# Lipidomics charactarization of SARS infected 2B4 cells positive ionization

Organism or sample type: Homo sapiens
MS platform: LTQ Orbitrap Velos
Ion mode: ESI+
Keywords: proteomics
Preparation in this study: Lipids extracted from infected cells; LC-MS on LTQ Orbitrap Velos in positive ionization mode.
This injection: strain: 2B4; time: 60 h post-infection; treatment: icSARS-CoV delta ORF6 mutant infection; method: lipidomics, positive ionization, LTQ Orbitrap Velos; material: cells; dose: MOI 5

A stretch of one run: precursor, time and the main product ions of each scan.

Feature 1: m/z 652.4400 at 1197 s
184.0250 (999), 185.0100 (325), 186.0393 (119), 597.3826 (48), 634.4012 (72), 635.3722 (112), 652.4338 (46)

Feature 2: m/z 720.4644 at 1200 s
183.9860 (800), 259.1947 (173), 535.4346 (120), 543.4235 (187), 579.5170 (92), 599.2707 (298), 617.3995 (121), 637.4129 (939), 655.3748 (999), 660.2779 (193), 684.4761 (750), 685.3044 (146), 702.4242 (362), 703.4213 (226)

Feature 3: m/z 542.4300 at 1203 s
93.9764 (33), 139.0737 (30), 176.7861 (29), 195.1376 (477), 196.1406 (349), 197.1436 (56), 281.1738 (138), 282.1771 (201), 283.1822 (70), 358.2178 (36), 359.2247 (93), 360.2244 (47), 493.3982 (32), 542.4299 (999)

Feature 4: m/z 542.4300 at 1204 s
195.0721 (540), 196.0745 (366), 197.0986 (76), 281.1266 (800), 282.1265 (999), 283.1404 (296), 358.1915 (342), 359.1994 (599), 360.1906 (239), 367.1861 (70), 493.4140 (60), 523.4566 (61), 524.3818 (89), 525.3128 (138)

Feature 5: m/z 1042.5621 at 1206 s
289.1281 (179), 493.2601 (472), 573.3408 (160), 777.4003 (999), 857.5380 (320), 909.5381 (46), 927.4473 (66), 1025.6202 (126)

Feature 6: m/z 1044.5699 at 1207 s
289.1767 (141), 290.2400 (121), 493.2888 (215), 494.2610 (386), 495.2715 (201), 573.3513 (109), 575.3675 (94), 777.2981 (146), 778.4493 (574), 779.4125 (999), 858.4535 (141), 859.5507 (372), 929.3940 (108), 1027.5463 (213)

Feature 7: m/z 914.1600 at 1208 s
339.9457 (84), 342.0672 (83), 538.1224 (607), 539.1345 (259), 540.1145 (999), 541.0222 (30), 556.2448 (72), 558.2572 (116), 896.4748 (119), 897.2873 (149)

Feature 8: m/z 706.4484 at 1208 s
184.0214 (638), 521.3239 (132), 559.2675 (93), 565.4486 (40), 577.2676 (999), 580.4128 (46), 615.4191 (65), 633.4935 (100), 646.2472 (66), 670.5048 (50), 671.4846 (60), 688.3831 (332), 689.4666 (295), 697.3627 (45)

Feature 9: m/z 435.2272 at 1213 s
305.0829 (45), 323.0932 (182), 361.1285 (239), 379.1561 (999), 417.2278 (134)

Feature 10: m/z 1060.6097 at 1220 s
251.0591 (87), 265.1674 (118), 493.3196 (44), 535.3502 (243), 549.3574 (262), 741.4398 (34), 777.4655 (66), 793.3768 (31), 819.4451 (958), 833.4459 (999), 875.6334 (44), 1042.5961 (58), 1043.5995 (251)

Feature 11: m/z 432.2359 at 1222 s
273.2596 (146), 289.0765 (376), 320.8716 (158), 322.8753 (136), 331.2303 (58), 349.2040 (210), 350.2838 (62), 361.2238 (122), 376.1848 (102), 403.3094 (77), 404.3195 (57), 413.3356 (81), 414.2667 (392), 415.2313 (999)

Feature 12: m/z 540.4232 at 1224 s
149.0773 (38), 151.0795 (29), 167.0757 (37), 195.0660 (440), 281.1285 (922), 282.1352 (40), 358.1883 (241), 492.4177 (51), 496.4185 (41), 522.4042 (77), 523.4149 (591), 540.4280 (999)

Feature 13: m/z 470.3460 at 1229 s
270.2361 (478), 288.1497 (91), 414.2697 (33), 452.3175 (999), 453.2685 (88), 470.3512 (734)

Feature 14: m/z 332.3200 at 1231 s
91.1284 (48), 118.1309 (39), 122.0262 (999), 240.2237 (410), 261.1188 (46), 262.1017 (41), 270.2917 (105), 271.3294 (49), 275.0224 (44), 284.2458 (782), 296.3216 (55), 313.2284 (118), 314.2592 (726), 315.2679 (64)

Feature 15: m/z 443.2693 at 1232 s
270.2523 (38), 288.2625 (132), 289.2826 (54), 317.2365 (35), 369.2206 (37), 373.1456 (47), 383.1862 (38), 387.1862 (999), 388.1831 (162), 397.2466 (53), 407.2665 (44), 415.2376 (49), 425.2675 (361), 426.2576 (66)

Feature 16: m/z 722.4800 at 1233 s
177.0248 (999), 184.0325 (32), 291.1984 (67), 309.2087 (33), 335.2682 (44), 661.3643 (34), 662.4507 (341), 704.3925 (100), 705.4697 (971)

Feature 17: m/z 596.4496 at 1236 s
140.9662 (31), 237.0659 (54), 281.0907 (207), 293.1124 (38), 304.2425 (33), 337.1572 (999), 338.1591 (66), 414.2262 (220), 526.9617 (31), 578.2933 (88), 579.4302 (45)

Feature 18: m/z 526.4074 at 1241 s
184.0489 (82), 211.0428 (999), 212.0709 (69), 267.0951 (502), 270.2431 (73), 271.2935 (65), 344.1686 (588), 385.2385 (349), 470.1881 (109), 478.3795 (154), 482.3634 (189), 507.4626 (87), 508.3637 (413), 509.3698 (381)

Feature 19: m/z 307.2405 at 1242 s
145.0312 (137), 195.0759 (119), 201.1156 (409), 251.0455 (999), 289.1881 (85), 290.1755 (31)

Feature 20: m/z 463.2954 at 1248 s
351.1561 (41), 389.2253 (631), 407.2321 (999), 445.2882 (551)

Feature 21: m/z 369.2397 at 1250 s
243.1847 (68), 247.1220 (173), 257.1201 (124), 273.1225 (593), 281.0928 (58), 285.2186 (70), 291.1389 (404), 299.1237 (59), 313.1477 (832), 327.2021 (119), 333.2603 (76), 341.1609 (143), 351.1991 (999), 352.2452 (140)

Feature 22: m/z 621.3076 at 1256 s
565.2651 (999), 566.2421 (273), 603.3900 (33)

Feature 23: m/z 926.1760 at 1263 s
339.9560 (84), 552.1096 (999), 552.7968 (32), 570.0824 (110), 909.0817 (102)

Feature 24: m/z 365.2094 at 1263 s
253.0049 (71), 267.1842 (34), 295.1614 (46), 299.3137 (61), 307.1533 (45), 308.1968 (96), 309.1582 (999), 319.2586 (51), 323.2827 (39), 327.2779 (57), 329.2588 (136), 337.2100 (124), 347.2846 (651), 348.3058 (97)

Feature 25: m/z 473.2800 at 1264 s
311.1207 (284), 323.1156 (61), 389.2237 (999), 399.1793 (75), 417.2215 (233), 455.2305 (243)

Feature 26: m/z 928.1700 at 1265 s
340.0000 (101), 342.0203 (59), 552.1293 (715), 553.1360 (287), 554.1325 (999), 570.0802 (78), 571.2119 (33), 572.1492 (136), 911.0291 (196)

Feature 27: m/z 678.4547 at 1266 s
176.9944 (999), 184.0051 (599), 291.1801 (56), 335.2207 (50), 618.4303 (143), 660.4177 (109), 661.4362 (841)

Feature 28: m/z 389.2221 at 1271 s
129.0214 (214), 136.9512 (93), 270.2668 (107), 298.2536 (240), 314.2029 (82), 315.1493 (418), 332.2556 (706), 333.1394 (999), 343.2289 (115), 353.1891 (126), 361.2354 (75), 370.2509 (181), 371.2296 (770), 372.2112 (114)

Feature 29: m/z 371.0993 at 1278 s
91.0570 (140), 266.9979 (44), 268.9772 (88), 285.0082 (999), 299.0607 (53), 315.1577 (209), 355.0681 (395)

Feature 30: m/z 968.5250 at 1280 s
289.2090 (101), 419.1980 (52), 493.4536 (55), 573.2656 (220), 703.3461 (999), 704.3408 (66), 705.3120 (61), 817.4390 (269), 853.4255 (80), 856.5292 (47), 857.4385 (617), 932.3119 (60), 950.5498 (107), 951.5783 (537)
